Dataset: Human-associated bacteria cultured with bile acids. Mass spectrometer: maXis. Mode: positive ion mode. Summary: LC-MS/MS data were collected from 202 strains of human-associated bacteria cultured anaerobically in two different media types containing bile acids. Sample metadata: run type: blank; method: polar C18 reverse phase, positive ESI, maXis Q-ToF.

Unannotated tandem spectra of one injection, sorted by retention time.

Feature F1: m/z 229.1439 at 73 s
```text
(84.025 999)
(84.061 580)
(86.078 389)
(182.013 355)
(110.052 335)
(129.086 296)
(181.082 223)
(97.949 215)
(166.105 213)
(123.031 203)
(175.106 174)
(84.941 169)
(87.082 147)
(116.054 145)
(124.035 137)
(83.040 135)
(86.030 135)
(145.911 125)
(209.085 122)
(85.029 120)
(119.053 115)
(80.033 113)
```

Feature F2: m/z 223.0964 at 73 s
```text
(120.064 999)
(103.037 172)
(130.048 152)
(158.047 112)
(84.061 100)
(121.067 71)
(86.077 70)
(132.026 66)
(97.950 54)
(197.088 49)
(157.064 47)
(93.048 36)
(132.063 33)
(104.037 28)
(108.034 27)
(143.102 27)
(84.941 26)
(176.069 25)
(107.029 24)
(77.017 23)
(130.086 23)
(175.928 23)
```

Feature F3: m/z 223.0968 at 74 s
```text
(120.063 999)
(103.036 302)
(84.060 117)
(158.046 112)
(121.071 82)
(141.089 64)
(93.049 54)
(129.085 50)
(157.059 47)
(107.032 43)
(159.049 38)
(97.951 30)
(104.038 28)
(132.026 28)
(128.034 27)
(175.075 24)
(159.097 24)
(179.035 23)
(198.095 22)
(118.928 22)
(130.051 22)
(189.059 21)
```

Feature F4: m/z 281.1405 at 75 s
```text
(136.060 999)
(165.038 338)
(84.061 324)
(107.033 220)
(86.078 213)
(119.030 206)
(91.034 190)
(129.086 185)
(175.104 148)
(110.050 137)
(120.065 122)
(95.040 121)
(182.069 119)
(147.028 110)
(158.001 98)
(146.046 97)
(85.022 97)
(209.085 81)
(123.028 80)
(125.008 80)
(191.067 76)
(160.000 69)
```

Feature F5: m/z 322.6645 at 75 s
```text
(175.106 999)
(143.103 819)
(86.077 789)
(86.041 660)
(173.115 437)
(143.066 397)
(171.065 274)
(158.079 240)
(304.155 225)
(102.037 219)
(112.069 216)
(187.059 172)
(116.054 168)
(195.073 165)
(300.108 163)
(238.112 159)
(171.098 137)
(110.053 134)
(127.070 131)
(241.102 126)
(120.066 125)
(141.051 125)
```

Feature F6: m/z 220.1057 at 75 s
```text
(120.063 999)
(110.054 322)
(86.076 296)
(103.039 193)
(132.029 192)
(130.051 176)
(158.048 174)
(124.060 131)
(112.071 123)
(184.089 111)
(107.032 103)
(84.062 101)
(98.003 89)
(151.066 82)
(136.059 78)
(157.063 77)
(160.093 76)
(127.070 74)
(82.010 73)
(85.046 70)
(108.040 70)
(112.974 70)
```

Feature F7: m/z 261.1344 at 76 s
```text
(86.077 999)
(84.025 638)
(132.085 218)
(197.114 196)
(110.053 190)
(102.035 173)
(84.061 162)
(129.085 120)
(120.066 90)
(141.049 71)
(244.155 64)
(157.120 58)
(136.057 50)
(243.123 46)
(128.059 42)
(85.007 39)
(209.092 39)
(147.098 38)
(129.049 37)
(112.072 36)
(227.101 36)
(130.066 35)
```

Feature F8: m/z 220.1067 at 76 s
```text
(120.064 999)
(158.045 400)
(110.053 352)
(86.077 325)
(130.052 309)
(84.061 242)
(124.057 232)
(142.070 217)
(157.062 207)
(90.036 188)
(156.060 184)
(132.029 173)
(103.037 151)
(95.033 131)
(194.925 131)
(98.007 126)
(91.036 110)
(80.031 103)
(130.073 98)
(116.913 90)
(141.999 85)
(192.019 85)
```

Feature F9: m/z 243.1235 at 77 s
```text
(84.061 999)
(225.149 858)
(86.077 736)
(141.087 647)
(113.089 599)
(197.152 406)
(152.128 380)
(84.024 352)
(112.058 302)
(129.087 211)
(85.020 208)
(142.090 183)
(169.082 177)
(113.017 155)
(180.125 151)
(226.153 127)
(94.047 75)
(198.157 75)
(95.031 71)
(124.059 68)
(155.102 68)
(170.088 66)
```

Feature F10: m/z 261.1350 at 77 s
```text
(84.024 999)
(86.077 721)
(132.086 364)
(102.036 255)
(197.116 244)
(84.062 153)
(110.053 101)
(113.055 68)
(103.037 67)
(87.083 63)
(157.120 55)
(129.087 52)
(130.070 51)
(88.020 47)
(85.028 38)
(143.105 37)
(142.049 36)
(169.082 33)
(146.011 30)
(112.057 29)
(120.063 28)
(245.131 28)
```

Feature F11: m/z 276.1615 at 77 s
```text
(120.064 999)
(259.135 923)
(91.036 549)
(175.074 376)
(231.138 285)
(129.087 276)
(84.061 229)
(86.077 204)
(186.114 184)
(112.056 142)
(121.068 131)
(147.074 113)
(203.068 106)
(103.037 101)
(119.033 94)
(117.050 93)
(84.027 92)
(157.118 92)
(130.045 90)
(187.117 77)
(260.137 76)
(131.057 75)
```

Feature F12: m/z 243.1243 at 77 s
```text
(84.061 999)
(113.090 769)
(141.087 637)
(86.077 602)
(225.149 540)
(197.153 527)
(84.025 519)
(152.129 361)
(112.060 343)
(85.022 264)
(129.087 195)
(170.090 173)
(169.084 148)
(110.053 124)
(114.026 118)
(226.153 115)
(113.016 107)
(85.065 96)
(142.090 96)
(114.091 89)
(180.126 64)
(127.070 53)
```

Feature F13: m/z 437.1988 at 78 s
```text
(136.060 999)
(203.091 873)
(207.102 242)
(229.128 161)
(257.116 115)
(110.053 102)
(156.059 97)
(204.094 84)
(120.062 79)
(175.101 73)
(84.060 70)
(280.109 70)
(217.100 70)
(357.132 69)
(143.063 67)
(115.070 66)
(129.085 65)
(127.024 63)
(122.042 60)
(137.063 60)
(366.166 60)
(152.059 53)
```

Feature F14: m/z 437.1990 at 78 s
```text
(203.090 999)
(136.060 738)
(207.101 141)
(84.062 97)
(175.103 92)
(110.056 78)
(204.091 66)
(405.159 64)
(280.107 62)
(235.099 59)
(86.078 57)
(354.178 53)
(129.087 47)
(137.061 47)
(119.029 45)
(215.130 45)
(156.062 44)
(171.067 42)
(311.184 40)
(116.053 40)
(265.038 40)
(141.085 39)
```

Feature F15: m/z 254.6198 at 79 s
```text
(110.054 999)
(84.026 208)
(227.103 192)
(86.077 130)
(156.063 130)
(209.091 121)
(112.070 113)
(129.088 87)
(166.046 80)
(143.103 77)
(130.075 71)
(122.052 55)
(210.108 54)
(171.100 51)
(182.068 51)
(217.106 50)
(169.082 47)
(228.111 47)
(169.047 46)
(101.093 39)
(84.061 39)
(124.021 39)
```

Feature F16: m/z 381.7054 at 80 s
```text
(136.061 999)
(129.085 729)
(110.054 311)
(215.128 299)
(297.135 292)
(86.077 216)
(84.061 212)
(116.053 197)
(84.025 196)
(219.123 186)
(257.115 157)
(195.068 150)
(240.121 144)
(173.118 134)
(98.042 124)
(114.074 123)
(181.086 123)
(146.078 122)
(120.063 118)
(244.125 118)
(239.138 117)
(261.138 115)
```

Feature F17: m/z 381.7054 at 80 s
```text
(136.060 999)
(215.128 225)
(129.086 179)
(297.141 174)
(137.065 173)
(156.061 173)
(129.048 120)
(219.128 112)
(261.136 108)
(84.024 100)
(181.087 96)
(244.154 94)
(240.124 91)
(84.061 91)
(86.076 81)
(110.053 81)
(197.115 77)
(281.141 75)
(327.150 71)
(114.075 64)
(257.120 59)
(85.030 57)
```

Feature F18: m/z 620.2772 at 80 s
```text
(540.005 999)
(477.986 399)
(558.018 310)
(475.992 183)
(455.978 169)
(393.966 167)
(541.003 163)
(413.975 148)
(351.953 141)
(415.964 122)
(197.116 118)
(102.037 96)
(331.949 93)
(602.022 85)
(241.072 65)
(259.083 64)
(326.163 61)
(148.042 60)
(494.005 60)
(352.940 57)
(231.084 56)
(391.968 53)
```

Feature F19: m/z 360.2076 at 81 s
```text
(86.076 999)
(185.153 346)
(189.073 282)
(84.060 279)
(86.042 212)
(84.025 204)
(129.085 185)
(110.054 171)
(148.043 158)
(143.101 151)
(183.138 128)
(245.119 125)
(88.020 120)
(344.157 107)
(247.097 101)
(95.040 100)
(166.076 98)
(247.115 96)
(127.069 94)
(115.067 90)
(175.105 89)
(85.065 86)
```

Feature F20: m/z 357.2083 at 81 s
```text
(86.077 999)
(84.060 465)
(129.085 394)
(244.122 382)
(189.072 282)
(185.152 225)
(183.137 186)
(147.061 164)
(130.086 140)
(136.058 131)
(227.102 115)
(143.107 108)
(132.085 99)
(115.069 97)
(139.071 96)
(148.046 95)
(84.023 92)
(86.040 86)
(146.044 85)
(261.136 83)
(116.052 82)
(147.100 80)
```

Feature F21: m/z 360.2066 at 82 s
```text
(86.077 999)
(185.153 257)
(84.061 156)
(148.045 153)
(189.074 124)
(175.108 115)
(84.026 87)
(87.080 86)
(130.034 86)
(86.041 77)
(247.109 75)
(147.061 71)
(211.135 66)
(110.051 66)
(213.149 61)
(133.045 56)
(120.064 53)
(261.135 50)
(85.047 49)
(157.047 48)
(255.128 45)
(124.022 44)
```

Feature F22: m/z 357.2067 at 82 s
```text
(86.078 999)
(129.085 537)
(84.061 416)
(185.151 243)
(244.122 240)
(147.061 212)
(189.073 209)
(130.035 203)
(84.025 198)
(148.046 188)
(139.070 171)
(110.054 146)
(187.099 139)
(227.098 135)
(143.100 122)
(247.113 119)
(86.040 106)
(166.037 101)
(116.053 95)
(222.110 84)
(112.065 74)
(140.062 71)
```

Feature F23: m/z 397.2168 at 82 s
```text
(110.053 999)
(227.104 502)
(86.077 317)
(311.151 261)
(136.023 216)
(155.068 182)
(143.103 164)
(225.091 162)
(103.038 153)
(188.054 144)
(111.056 130)
(127.069 125)
(164.091 125)
(390.156 119)
(291.136 118)
(184.046 116)
(233.083 111)
(210.097 110)
(294.141 110)
(144.062 107)
(245.128 107)
(158.102 104)
```

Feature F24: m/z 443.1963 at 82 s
```text
(280.110 999)
(359.153 687)
(357.140 601)
(129.088 313)
(116.053 309)
(389.163 274)
(86.077 249)
(216.111 243)
(143.100 240)
(150.076 238)
(187.097 226)
(147.059 193)
(197.093 190)
(136.063 185)
(110.056 179)
(407.166 178)
(281.103 168)
(120.061 162)
(159.060 160)
(84.063 154)
(127.070 140)
(244.121 137)
```

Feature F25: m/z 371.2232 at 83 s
```text
(84.061 999)
(86.077 536)
(84.025 378)
(197.115 378)
(130.070 348)
(129.085 342)
(127.071 317)
(110.053 305)
(371.221 258)
(147.100 206)
(129.050 193)
(243.161 191)
(102.037 188)
(120.063 165)
(167.109 161)
(136.062 150)
(241.123 147)
(155.069 134)
(171.142 126)
(111.058 123)
(174.042 118)
(209.126 114)
```

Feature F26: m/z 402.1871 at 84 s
```text
(84.063 999)
(221.119 975)
(171.062 898)
(185.078 879)
(155.064 869)
(129.086 859)
(127.070 816)
(240.121 801)
(215.125 685)
(235.082 676)
(173.079 647)
(195.135 603)
(302.161 584)
(110.052 574)
(84.024 545)
(86.075 545)
(147.099 531)
(269.145 526)
(217.108 492)
(272.127 478)
(85.064 473)
(169.122 463)
```

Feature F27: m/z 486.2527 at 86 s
```text
(245.100 999)
(86.078 436)
(187.095 433)
(225.114 327)
(242.140 305)
(155.065 296)
(171.061 282)
(226.107 244)
(127.068 204)
(102.034 194)
(188.097 192)
(362.146 192)
(369.214 180)
(199.060 173)
(101.052 170)
(412.061 170)
(244.119 163)
(228.104 159)
(247.085 159)
(136.065 149)
(262.135 147)
(328.113 147)
```

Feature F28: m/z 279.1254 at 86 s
```text
(136.060 999)
(116.053 351)
(119.033 168)
(91.035 160)
(112.005 62)
(84.061 60)
(158.013 59)
(137.064 56)
(110.054 44)
(130.015 43)
(129.084 27)
(120.064 27)
(114.038 25)
(121.048 24)
(92.036 20)
(190.048 18)
(260.143 15)
(86.076 15)
(87.079 14)
(120.037 14)
(117.058 13)
(147.028 12)
```

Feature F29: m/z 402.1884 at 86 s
```text
(84.061 999)
(148.047 746)
(129.086 442)
(102.038 361)
(235.081 318)
(199.060 306)
(185.081 251)
(373.164 251)
(169.121 234)
(221.120 227)
(181.122 199)
(227.055 192)
(86.076 182)
(338.134 180)
(320.184 175)
(84.028 168)
(327.193 162)
(197.120 152)
(357.141 152)
(120.067 148)
(147.059 148)
(258.129 148)
```

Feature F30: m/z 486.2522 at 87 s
```text
(245.105 999)
(86.077 586)
(187.096 557)
(131.102 462)
(246.105 325)
(203.090 221)
(130.033 203)
(171.058 200)
(147.059 187)
(157.082 157)
(113.055 135)
(212.087 122)
(185.078 119)
(211.097 119)
(283.086 119)
(110.053 117)
(244.117 117)
(217.087 112)
(343.141 111)
(295.113 107)
(404.407 107)
(124.031 106)
```

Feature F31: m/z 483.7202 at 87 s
```text
(245.104 999)
(86.077 442)
(131.101 371)
(390.165 130)
(187.092 129)
(242.136 117)
(127.072 101)
(102.036 94)
(185.082 93)
(129.090 90)
(301.139 89)
(224.089 86)
(210.080 82)
(214.108 82)
(246.101 82)
(380.166 81)
(231.133 78)
(183.134 74)
(455.164 74)
(439.174 73)
(175.101 72)
(235.074 72)
```

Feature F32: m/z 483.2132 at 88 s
```text
(245.104 999)
(86.078 681)
(225.109 357)
(131.100 280)
(354.114 218)
(157.084 198)
(148.048 193)
(208.092 180)
(149.065 175)
(268.119 175)
(228.124 173)
(226.116 171)
(393.976 164)
(393.182 153)
(303.169 149)
(84.066 142)
(253.086 142)
(348.673 142)
(310.128 138)
(187.101 135)
(232.120 129)
(256.120 124)
```

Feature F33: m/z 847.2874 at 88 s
```text
(229.143 999)
(749.315 137)
(230.154 136)
(328.112 89)
(258.108 84)
(501.532 67)
(673.261 66)
(429.185 63)
(758.903 59)
(328.054 58)
(474.192 55)
(345.145 54)
(392.167 54)
(674.232 54)
(276.130 51)
(130.033 50)
(379.202 50)
(522.190 50)
(622.014 50)
(673.201 49)
(222.116 48)
(528.602 48)
```

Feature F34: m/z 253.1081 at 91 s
```text
(120.065 999)
(110.053 582)
(84.026 201)
(86.077 145)
(166.072 120)
(84.061 108)
(118.048 72)
(85.029 71)
(93.026 71)
(91.034 68)
(178.122 63)
(119.033 56)
(136.060 53)
(121.068 51)
(140.063 51)
(128.058 50)
(130.052 49)
(179.876 48)
(81.025 44)
(160.061 44)
(100.032 44)
(141.103 44)
```

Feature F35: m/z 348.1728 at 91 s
```text
(110.054 999)
(252.098 590)
(235.065 407)
(207.076 392)
(86.076 358)
(339.138 353)
(130.036 328)
(244.120 313)
(120.063 286)
(227.090 281)
(321.131 279)
(267.135 271)
(172.063 239)
(129.086 237)
(203.075 234)
(128.052 232)
(157.093 229)
(181.083 215)
(84.061 212)
(198.080 195)
(268.155 195)
(188.096 192)
```

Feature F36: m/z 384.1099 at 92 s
```text
(252.062 999)
(136.059 906)
(84.061 351)
(162.066 306)
(215.128 249)
(129.085 233)
(192.041 180)
(188.043 175)
(286.142 144)
(181.084 138)
(119.034 121)
(120.066 121)
(86.079 111)
(254.145 111)
(234.049 110)
(240.124 110)
(211.094 102)
(91.035 93)
(182.087 90)
(129.050 87)
(226.062 85)
(84.025 81)
```

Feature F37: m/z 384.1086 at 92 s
```text
(252.063 999)
(136.060 759)
(129.086 538)
(162.061 317)
(188.044 311)
(84.061 287)
(234.052 270)
(91.035 267)
(215.126 226)
(84.024 187)
(192.040 186)
(86.076 141)
(147.030 126)
(127.071 118)
(253.064 118)
(129.050 106)
(137.066 106)
(119.033 101)
(286.139 91)
(206.054 87)
(120.063 86)
(227.086 79)
```

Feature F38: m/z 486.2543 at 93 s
```text
(245.103 999)
(131.102 281)
(355.155 234)
(143.068 192)
(110.057 191)
(86.077 149)
(148.045 149)
(147.060 148)
(285.107 135)
(187.095 129)
(220.053 124)
(155.064 121)
(313.167 116)
(167.068 114)
(208.087 113)
(290.150 108)
(215.027 106)
(314.812 103)
(421.124 98)
(126.041 95)
(228.096 95)
(240.088 95)
```

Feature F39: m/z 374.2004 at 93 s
```text
(216.113 999)
(86.077 514)
(132.086 412)
(150.077 281)
(141.052 235)
(341.162 217)
(293.141 209)
(115.032 190)
(116.053 171)
(84.025 166)
(234.125 157)
(113.054 147)
(157.048 146)
(181.085 143)
(130.033 130)
(212.143 130)
(312.150 130)
(180.086 128)
(187.096 128)
(83.041 122)
(129.082 122)
(143.100 119)
```

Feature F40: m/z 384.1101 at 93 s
```text
(252.064 999)
(136.059 856)
(129.087 482)
(162.062 214)
(192.040 206)
(215.129 176)
(234.053 169)
(110.054 147)
(137.064 118)
(216.128 118)
(206.058 116)
(84.061 110)
(129.048 109)
(211.108 109)
(91.034 95)
(84.024 87)
(253.067 84)
(119.032 80)
(239.140 80)
(188.045 77)
(101.054 77)
(240.125 74)
```

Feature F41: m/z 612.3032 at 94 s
```text
(454.228 999)
(357.170 648)
(187.094 486)
(268.122 249)
(426.199 234)
(286.152 222)
(136.061 202)
(456.230 202)
(563.288 189)
(369.174 187)
(455.236 174)
(243.088 140)
(493.192 137)
(556.244 135)
(171.064 132)
(345.090 125)
(144.052 122)
(208.143 122)
(244.117 122)
(250.145 122)
(606.767 122)
(102.049 120)
```

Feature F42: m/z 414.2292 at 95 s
```text
(155.066 999)
(147.062 486)
(130.035 388)
(187.095 292)
(129.085 273)
(286.140 271)
(244.122 241)
(166.071 227)
(268.153 225)
(171.100 193)
(127.067 187)
(143.103 180)
(101.051 165)
(84.060 137)
(289.116 131)
(146.049 129)
(120.064 125)
(140.056 125)
(302.119 122)
(333.138 120)
(170.124 119)
(351.171 119)
```

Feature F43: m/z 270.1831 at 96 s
```text
(211.133 999)
(183.136 618)
(270.182 296)
(98.042 295)
(212.133 108)
(166.108 105)
(141.087 99)
(138.113 92)
(184.139 74)
(86.077 73)
(253.155 46)
(225.159 44)
(113.090 37)
(110.053 32)
(115.070 29)
(210.149 29)
(130.053 26)
(157.094 25)
(124.062 25)
(236.127 24)
(112.069 22)
(136.049 22)
```

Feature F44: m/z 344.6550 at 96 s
```text
(110.054 999)
(227.104 683)
(229.105 313)
(199.095 242)
(84.024 213)
(265.073 195)
(266.079 164)
(244.111 140)
(223.146 139)
(228.103 138)
(129.087 135)
(111.057 134)
(171.065 131)
(127.023 120)
(181.083 119)
(86.077 116)
(197.084 108)
(83.039 106)
(166.074 105)
(166.049 101)
(231.109 97)
(84.061 96)
```

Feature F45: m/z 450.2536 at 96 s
```text
(330.207 999)
(170.047 331)
(227.130 243)
(129.087 195)
(159.079 194)
(86.078 174)
(157.096 172)
(171.063 171)
(198.099 159)
(130.050 145)
(241.124 140)
(112.061 137)
(243.138 130)
(84.062 128)
(285.078 127)
(331.196 127)
(187.089 125)
(84.023 120)
(217.118 117)
(230.118 116)
(172.091 113)
(303.110 113)
```

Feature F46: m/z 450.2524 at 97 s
```text
(330.207 999)
(227.126 444)
(450.251 418)
(159.080 409)
(130.034 394)
(288.195 380)
(170.046 371)
(112.057 332)
(217.119 327)
(160.079 298)
(331.208 237)
(181.123 229)
(312.201 224)
(86.078 198)
(262.094 189)
(295.170 155)
(355.174 155)
(227.052 150)
(228.133 143)
(110.052 138)
(173.129 136)
(147.064 134)
```

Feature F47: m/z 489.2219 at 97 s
```text
(245.103 999)
(203.091 565)
(372.186 434)
(185.079 378)
(86.077 373)
(102.038 362)
(129.085 296)
(245.067 246)
(390.184 225)
(204.088 222)
(262.128 216)
(127.073 211)
(416.217 192)
(357.179 186)
(244.083 168)
(463.562 168)
(242.141 164)
(165.086 153)
(373.167 151)
(411.134 149)
(215.127 144)
(159.062 140)
```

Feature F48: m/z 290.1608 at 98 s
```text
(86.077 999)
(129.087 410)
(215.127 362)
(84.063 346)
(219.123 342)
(143.101 326)
(131.065 290)
(175.104 281)
(103.037 245)
(247.119 214)
(159.955 164)
(87.082 157)
(155.102 157)
(112.059 148)
(271.094 146)
(288.188 146)
(113.053 140)
(86.040 139)
(143.979 126)
(132.082 124)
(166.084 119)
(181.130 119)
```

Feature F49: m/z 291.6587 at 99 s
```text
(129.087 999)
(110.054 802)
(143.102 622)
(147.099 504)
(86.079 475)
(84.062 353)
(127.069 329)
(219.127 274)
(84.026 272)
(131.067 270)
(173.115 206)
(254.111 204)
(247.123 199)
(226.155 197)
(215.123 191)
(244.120 180)
(199.091 171)
(159.067 164)
(227.129 156)
(241.128 156)
(208.076 149)
(248.159 145)
```

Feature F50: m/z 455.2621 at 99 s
```text
(215.126 999)
(129.085 635)
(187.097 432)
(229.122 239)
(216.126 217)
(84.061 215)
(120.064 163)
(240.124 153)
(275.133 144)
(145.043 129)
(155.067 121)
(110.042 100)
(141.087 99)
(337.180 96)
(121.070 92)
(455.260 88)
(227.117 87)
(422.242 87)
(158.068 84)
(226.156 84)
(304.158 79)
(169.127 77)
```

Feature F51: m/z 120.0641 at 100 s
```text
(103.036 999)
(77.018 349)
(91.033 321)
(120.065 215)
(78.022 203)
(104.037 134)
(92.038 113)
(79.032 111)
(118.070 100)
(114.989 92)
(78.964 70)
(105.027 67)
(90.027 65)
(102.029 65)
(99.932 62)
(106.029 62)
(95.028 60)
(118.048 46)
```

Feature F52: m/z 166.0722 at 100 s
```text
(120.064 999)
(103.036 325)
(84.939 212)
(121.067 75)
(91.035 74)
(79.033 36)
(102.002 29)
(112.059 29)
(120.963 29)
(126.945 29)
(93.054 27)
(95.049 25)
(105.027 25)
(95.030 21)
(151.011 20)
(104.040 19)
(107.030 19)
```

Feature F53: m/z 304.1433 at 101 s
```text
(86.077 999)
(110.054 364)
(132.085 276)
(145.050 253)
(159.100 252)
(84.061 242)
(136.060 239)
(189.111 221)
(129.085 165)
(143.104 161)
(215.079 149)
(99.038 146)
(155.068 136)
(112.067 132)
(167.105 131)
(173.044 128)
(155.101 127)
(84.025 119)
(175.103 110)
(100.019 100)
(114.074 94)
(185.153 94)
```

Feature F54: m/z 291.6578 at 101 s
```text
(240.122 999)
(129.086 953)
(143.105 787)
(86.076 754)
(132.086 527)
(215.126 503)
(244.158 503)
(84.026 352)
(219.118 343)
(127.072 316)
(195.065 280)
(110.053 277)
(235.086 226)
(84.060 219)
(86.039 202)
(130.089 192)
(171.096 190)
(201.111 187)
(235.145 175)
(247.118 158)
(139.073 153)
(170.032 151)
```

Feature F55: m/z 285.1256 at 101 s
```text
(110.053 999)
(212.107 446)
(120.064 420)
(285.125 327)
(84.024 166)
(129.086 129)
(166.047 124)
(116.053 123)
(111.047 118)
(82.032 115)
(84.061 103)
(112.056 96)
(283.120 89)
(95.041 88)
(252.089 87)
(121.067 85)
(83.041 79)
(115.035 79)
(175.105 73)
(215.121 68)
(257.125 68)
(165.027 65)
```

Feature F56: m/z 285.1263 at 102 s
```text
(110.054 999)
(212.106 309)
(285.124 238)
(120.064 189)
(83.042 111)
(130.052 111)
(116.054 107)
(143.103 85)
(82.030 84)
(175.106 81)
(112.060 74)
(257.131 74)
(254.074 66)
(91.036 65)
(123.038 65)
(111.051 64)
(95.043 62)
(268.100 59)
(84.061 55)
(81.020 49)
(267.112 49)
(129.084 48)
```

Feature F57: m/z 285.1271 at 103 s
```text
(110.054 999)
(120.064 259)
(212.106 244)
(285.126 193)
(257.129 151)
(166.046 96)
(166.072 80)
(235.108 76)
(86.078 70)
(130.051 66)
(82.031 58)
(240.099 57)
(268.095 54)
(268.112 53)
(239.052 52)
(167.059 52)
(222.121 50)
(258.160 50)
(281.070 49)
(116.054 48)
(231.024 47)
(136.060 47)
```

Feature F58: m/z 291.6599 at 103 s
```text
(129.085 999)
(84.025 686)
(215.129 560)
(143.101 517)
(240.125 409)
(86.078 369)
(84.060 256)
(110.053 254)
(244.154 251)
(120.062 195)
(132.086 171)
(255.142 167)
(82.045 157)
(199.060 153)
(136.060 141)
(225.081 134)
(290.110 134)
(191.106 130)
(129.047 129)
(166.124 127)
(86.040 122)
(187.094 120)
```

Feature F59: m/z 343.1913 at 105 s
```text
(127.071 999)
(86.077 569)
(110.054 484)
(84.063 385)
(155.068 350)
(129.088 226)
(183.142 163)
(116.054 150)
(84.025 131)
(147.098 131)
(227.102 130)
(113.054 121)
(209.093 121)
(130.075 110)
(97.008 104)
(173.079 102)
(189.072 102)
(194.087 95)
(97.056 92)
(136.047 92)
(173.115 92)
(189.107 92)
```

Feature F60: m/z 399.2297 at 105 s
```text
(197.116 999)
(399.228 947)
(116.054 512)
(86.076 474)
(129.084 440)
(84.061 406)
(175.104 372)
(129.049 353)
(158.081 315)
(244.119 308)
(84.025 297)
(110.053 210)
(169.120 199)
(187.095 169)
(382.200 169)
(120.066 144)
(215.089 140)
(136.063 132)
(240.087 131)
(345.136 130)
(292.093 125)
(112.069 121)
```

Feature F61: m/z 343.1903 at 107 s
```text
(127.070 999)
(155.065 653)
(110.055 594)
(129.087 326)
(120.063 316)
(183.132 254)
(86.077 250)
(159.066 189)
(102.036 186)
(98.040 152)
(183.099 148)
(112.067 135)
(101.055 128)
(85.012 122)
(84.059 120)
(226.119 118)
(278.144 117)
(117.037 112)
(130.070 109)
(147.098 108)
(84.024 106)
(211.131 105)
```

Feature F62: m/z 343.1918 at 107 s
```text
(127.069 999)
(155.067 797)
(183.102 398)
(110.051 381)
(102.039 342)
(201.107 332)
(84.061 270)
(86.077 196)
(141.050 189)
(118.069 181)
(286.165 163)
(130.087 135)
(115.069 134)
(155.993 130)
(156.069 130)
(183.142 119)
(195.071 117)
(129.090 116)
(221.977 108)
(230.121 108)
(132.064 104)
(186.116 104)
```

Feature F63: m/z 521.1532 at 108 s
```text
(146.011 999)
(259.082 735)
(86.077 622)
(130.034 571)
(148.044 565)
(102.037 544)
(215.128 535)
(243.124 457)
(217.055 424)
(245.049 342)
(84.025 318)
(241.072 291)
(225.110 285)
(197.116 257)
(173.115 211)
(129.085 188)
(234.123 171)
(231.132 160)
(164.093 156)
(219.124 150)
(96.025 146)
(218.064 146)
```
